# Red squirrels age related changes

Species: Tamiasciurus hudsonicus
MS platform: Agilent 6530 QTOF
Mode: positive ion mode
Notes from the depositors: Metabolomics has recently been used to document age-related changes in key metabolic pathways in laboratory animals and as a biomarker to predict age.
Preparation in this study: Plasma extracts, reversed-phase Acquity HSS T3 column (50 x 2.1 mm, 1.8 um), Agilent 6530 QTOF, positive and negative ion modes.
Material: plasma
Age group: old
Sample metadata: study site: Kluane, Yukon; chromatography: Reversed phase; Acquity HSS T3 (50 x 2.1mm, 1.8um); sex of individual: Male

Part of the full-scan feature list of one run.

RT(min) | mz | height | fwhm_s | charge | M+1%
18.05 | 335.256 | 7.1e3 | 6 | 1 | 28
18.05 | 368.280 | 4.3e3 | 5 | - | -
18.05 | 511.291 | 3.7e3 | 5 | - | -
18.05 | 519.328 | 3.5e3 | 5 | 1 | 41
18.07 | 838.054 | 2.6e3 | 11 | 2 | 89
18.08 | 537.268 | 3.4e3 | 6 | - | -
18.08 | 545.307 | 3.0e3 | 4 | 1 | 46
18.08 | 770.553 | 3.0e3 | 6 | 2 | 80
18.09 | 760.817 | 1.2e4 | 5 | 1 | 73
18.09 | 770.801 | 3.5e3 | 5 | 1 | 20
18.10 | 280.189 | 3.5e3 | 4 | - | -
18.13 | 344.279 | 4.2e3 | 5 | 1 | 28
18.14 | 369.205 | 5.5e3 | 7 | - | -
18.14 | 329.211 | 3.9e3 | 6 | 1 | 27
18.14 | 697.304 | 2.9e3 | 7 | - | -
18.14 | 267.161 | 2.7e3 | 5 | - | -
18.15 | 351.217 | 9.7e3 | 6 | 1 | 21
18.15 | 293.212 | 4.3e3 | 5 | - | -
18.15 | 566.353 | 3.7e3 | 5 | 1 | 34
18.15 | 302.215 | 3.3e3 | 8 | - | -
18.16 | 281.174 | 7.1e3 | 5 | 1 | 15
18.16 | 241.180 | 3.7e3 | 6 | - | -
18.16 | 311.216 | 3.5e3 | 5 | 1 | 19
18.16 | 525.283 | 3.4e3 | 5 | 1 | 40
18.16 | 186.984 | 3.0e3 | 9 | - | -
18.17 | 269.212 | 1.6e4 | 5 | 1 | 17
18.18 | 795.604 | 4.4e3 | 10 | 3 | 153
18.19 | 955.522 | 4.4e3 | 9 | - | -
18.20 | 954.924 | 1.3e4 | 9 | - | -
18.20 | 954.724 | 1.2e4 | 9 | - | -
18.20 | 955.323 | 7.1e3 | 9 | - | -
18.20 | 795.769 | 6.1e3 | 10 | 2 | 60
18.20 | 955.122 | 1.0e4 | 9 | 1 | 10
18.20 | 954.324 | 3.0e3 | 9 | - | -
18.21 | 954.524 | 9.3e3 | 9 | - | -
18.21 | 168.983 | 2.7e3 | 72 | - | -
18.23 | 403.246 | 6.3e3 | 5 | 1 | 28
18.23 | 796.101 | 5.7e3 | 9 | - | -
18.23 | 257.117 | 2.8e3 | 6 | - | -
18.25 | 746.561 | 1.4e4 | 5 | 1 | 73
18.25 | 756.053 | 3.6e3 | 5 | 1 | 72
18.26 | 756.297 | 5.7e3 | 6 | 2 | 57
18.26 | 756.549 | 5.5e3 | 6 | 2 | 48
18.26 | 756.793 | 4.1e3 | 6 | - | -
18.26 | 752.554 | 2.9e3 | 5 | 2 | 57
18.27 | 225.147 | 3.5e3 | 6 | - | -
18.27 | 515.230 | 2.7e3 | 6 | - | -
18.27 | 760.288 | 2.7e3 | 6 | 1 | 59
18.27 | 760.038 | 2.7e3 | 6 | 2 | 115
18.28 | 317.211 | 2.7e3 | 7 | 1 | 30
18.29 | 172.977 | 1.0e4 | 73 | - | -
18.29 | 410.291 | 8.3e3 | 5 | 1 | 25
18.29 | 399.202 | 5.4e3 | 5 | - | -
18.29 | 421.186 | 2.7e3 | 6 | - | -
18.30 | 126.977 | 9.1e3 | 73 | - | -
18.30 | 377.267 | 5.1e3 | 5 | - | -
18.30 | 96.962 | 3.3e3 | 71 | - | -
18.30 | 319.258 | 3.0e3 | 3 | - | -
18.31 | 237.148 | 3.4e3 | 3 | - | -
18.33 | 267.161 | 1.1e4 | 5 | 1 | 18
18.33 | 249.151 | 3.3e3 | 4 | - | -
18.34 | 239.163 | 1.0e4 | 5 | 1 | 18
18.34 | 149.060 | 5.0e3 | 5 | - | -
18.34 | 301.215 | 2.6e3 | 9 | - | -
18.35 | 199.169 | 3.0e3 | 6 | - | -
18.35 | 111.117 | 2.7e3 | 5 | - | -
18.35 | 535.254 | 2.6e3 | 6 | - | -
18.36 | 369.204 | 1.5e4 | 5 | 1 | 28
18.36 | 347.221 | 1.0e4 | 7 | 1 | 27
18.36 | 385.198 | 6.6e3 | 5 | 1 | 27
18.36 | 364.246 | 3.3e3 | 6 | - | -
18.37 | 581.311 | 2.8e3 | 6 | 1 | 51
18.38 | 331.227 | 5.3e3 | 5 | 1 | 29
18.38 | 519.327 | 3.8e3 | 5 | 1 | 40
18.38 | 366.263 | 3.5e3 | 5 | - | -
18.38 | 497.346 | 3.2e3 | 5 | - | -
18.38 | 207.137 | 2.7e3 | 6 | - | -
18.38 | 581.305 | 2.7e3 | 5 | 1 | 54
18.39 | 395.241 | 5.2e3 | 5 | 1 | 29
18.39 | 373.254 | 3.3e3 | 2 | - | -
18.39 | 140.989 | 2.7e3 | 4 | - | -
18.40 | 614.181 | 3.0e3 | 5 | 1 | 48
18.40 | 382.295 | 3.9e3 | 6 | - | -
18.40 | 674.136 | 2.8e3 | 5 | 1 | 42
18.40 | 263.163 | 2.8e3 | 10 | - | -
18.40 | 684.159 | 2.7e3 | 4 | 1 | 37
18.41 | 314.215 | 1.1e4 | 5 | 1 | 25
18.41 | 816.083 | 3.5e3 | 8 | - | -
18.43 | 695.288 | 5.5e3 | 13 | 1 | 40
18.43 | 309.206 | 3.3e3 | 7 | 1 | 27
18.43 | 533.270 | 3.0e3 | 4 | 1 | 31
18.44 | 183.138 | 1.3e4 | 5 | 1 | 14
18.45 | 337.205 | 3.9e3 | 7 | - | -
18.45 | 861.212 | 5.7e3 | 2 | - | -
18.45 | 337.202 | 4.0e3 | 5 | - | -
18.47 | 140.995 | 3.0e3 | 11 | - | -
18.47 | 186.984 | 2.8e3 | 34 | - | -
18.49 | 385.197 | 1.5e4 | 5 | 1 | 30
18.50 | 363.217 | 7.6e3 | 5 | 1 | 23
18.50 | 380.248 | 3.2e3 | 4 | - | -
18.50 | 792.830 | 2.6e3 | 4 | 2 | 79
18.50 | 461.254 | 8.3e3 | 9 | - | -
18.50 | 501.252 | 5.7e3 | 4 | 1 | 30
18.51 | 349.231 | 3.6e3 | 4 | - | -
18.52 | 273.113 | 3.9e3 | 4 | - | -
18.53 | 462.265 | 7.4e3 | 9 | 1 | 45
18.54 | 277.143 | 1.3e4 | 4 | - | -
18.54 | 237.150 | 9.6e3 | 4 | - | -
18.54 | 387.208 | 3.1e3 | 8 | 1 | 36
18.55 | 499.292 | 9.3e3 | 10 | 1 | 37
18.55 | 554.247 | 9.3e3 | 10 | - | -
18.55 | 719.448 | 6.1e3 | 4 | 1 | 54
18.55 | 560.264 | 4.1e3 | 11 | 1 | 39
18.56 | 480.278 | 1.6e4 | 9 | 1 | 34
18.56 | 462.269 | 7.9e3 | 6 | 1 | 42
18.56 | 285.103 | 5.1e3 | 6 | 1 | 20
18.56 | 461.265 | 4.2e3 | 6 | - | -
18.56 | 570.218 | 4.0e3 | 10 | 1 | 42
18.56 | 515.225 | 3.3e3 | 6 | - | -
18.57 | 271.206 | 4.6e3 | 5 | - | -
18.57 | 254.084 | 3.0e3 | 6 | - | -
18.59 | 119.086 | 6.5e3 | 5 | - | -
18.59 | 149.096 | 5.2e3 | 5 | - | -
18.59 | 279.157 | 4.7e3 | 7 | - | -
18.59 | 295.118 | 4.2e3 | 5 | 1 | 23
18.59 | 488.299 | 3.2e3 | 6 | 1 | 32
18.59 | 239.165 | 2.8e3 | 5 | - | -
18.60 | 227.084 | 1.2e4 | 5 | 2 | 26
18.60 | 460.270 | 8.4e3 | 7 | - | -
18.60 | 446.255 | 7.4e3 | 7 | 1 | 33
18.60 | 285.192 | 4.4e3 | 5 | - | -
18.60 | 555.251 | 3.0e3 | 11 | - | -
18.60 | 569.211 | 3.0e3 | 12 | - | -
18.60 | 281.144 | 2.9e3 | 5 | - | -
18.60 | 397.203 | 2.8e3 | 6 | - | -
18.60 | 453.168 | 8.3e3 | 7 | 1 | 32
18.60 | 135.081 | 2.7e3 | 6 | - | -
18.61 | 535.259 | 4.9e3 | 5 | 1 | 34
18.61 | 367.192 | 4.1e3 | 6 | 1 | 32
18.63 | 337.200 | 7.7e3 | 6 | 1 | 17
18.63 | 315.217 | 2.7e3 | 3 | - | -
18.66 | 675.333 | 3.3e3 | 6 | 1 | 45
18.66 | 423.289 | 3.1e3 | 5 | - | -
18.67 | 209.118 | 6.7e3 | 4 | - | -
18.67 | 456.332 | 3.4e3 | 5 | - | -
18.67 | 906.688 | 2.7e3 | 7 | - | -
18.68 | 366.263 | 3.3e3 | 6 | - | -
18.69 | 199.169 | 3.5e3 | 5 | - | -
18.69 | 239.163 | 2.9e3 | 5 | - | -
18.70 | 349.235 | 3.8e3 | 12 | 1 | 36
18.70 | 294.204 | 3.0e3 | 5 | - | -
18.72 | 552.258 | 1.3e4 | 5 | 1 | 33
18.72 | 289.113 | 2.6e3 | 4 | - | -
18.73 | 530.278 | 3.2e3 | 5 | - | -
18.74 | 279.191 | 3.1e3 | 3 | - | -
18.75 | 657.312 | 2.7e3 | 15 | - | -
18.77 | 492.273 | 8.7e3 | 7 | 1 | 30
18.77 | 493.275 | 3.0e3 | 4 | 1 | 27
18.77 | 155.142 | 2.9e3 | 5 | - | -
18.77 | 519.324 | 2.7e3 | 6 | - | -
18.78 | 470.290 | 4.6e3 | 8 | 1 | 38
18.78 | 357.180 | 4.6e3 | 4 | - | -
18.78 | 469.283 | 3.5e3 | 8 | - | -
18.78 | 107.029 | 2.7e3 | 71 | - | -
18.79 | 277.178 | 1.5e4 | 5 | - | -
18.79 | 237.175 | 1.2e4 | 2 | - | -
18.79 | 697.305 | 1.1e4 | 10 | 1 | 38
18.80 | 692.349 | 3.3e3 | 10 | 1 | 49
18.81 | 342.264 | 3.8e3 | 4 | - | -
18.81 | 515.297 | 2.6e3 | 5 | - | -
18.82 | 537.262 | 3.6e3 | 6 | - | -
18.83 | 291.158 | 1.2e4 | 5 | 1 | 20
18.83 | 195.104 | 3.8e3 | 8 | - | -
18.84 | 251.165 | 9.4e3 | 5 | - | -
18.84 | 521.273 | 7.3e3 | 5 | - | -
18.84 | 463.270 | 6.8e3 | 6 | 1 | 25
18.84 | 461.258 | 2.8e3 | 11 | - | -
18.85 | 351.218 | 6.6e3 | 6 | 1 | 27
18.88 | 113.965 | 4.2e3 | 74 | - | -
18.89 | 167.013 | 5.0e3 | 72 | - | -
18.89 | 321.209 | 3.2e3 | 6 | - | -
18.90 | 237.150 | 3.4e3 | 4 | - | -
18.91 | 253.180 | 2.9e3 | 5 | - | -
18.92 | 415.213 | 8.1e3 | 5 | 1 | 27
18.93 | 349.237 | 5.8e3 | 5 | 1 | 28
18.94 | 371.220 | 1.5e4 | 5 | 1 | 25
18.94 | 97.969 | 6.2e3 | 72 | - | -
18.94 | 116.986 | 4.0e3 | 75 | - | -
18.95 | 291.159 | 1.0e4 | 6 | - | -
18.96 | 373.169 | 7.0e3 | 5 | 1 | 20
18.97 | 281.174 | 7.8e3 | 4 | - | -
18.97 | 292.156 | 2.8e3 | 4 | - | -
18.99 | 355.246 | 5.0e3 | 5 | 1 | 24
19.00 | 580.370 | 1.5e4 | 6 | 1 | 37
19.00 | 323.220 | 8.7e3 | 5 | - | -
19.00 | 301.233 | 3.8e3 | 5 | 1 | 32
19.01 | 311.155 | 2.7e3 | 5 | - | -
19.02 | 331.247 | 1.3e4 | 5 | 1 | 22
19.02 | 257.176 | 6.9e3 | 6 | 1 | 20
19.02 | 153.127 | 6.9e3 | 5 | - | -
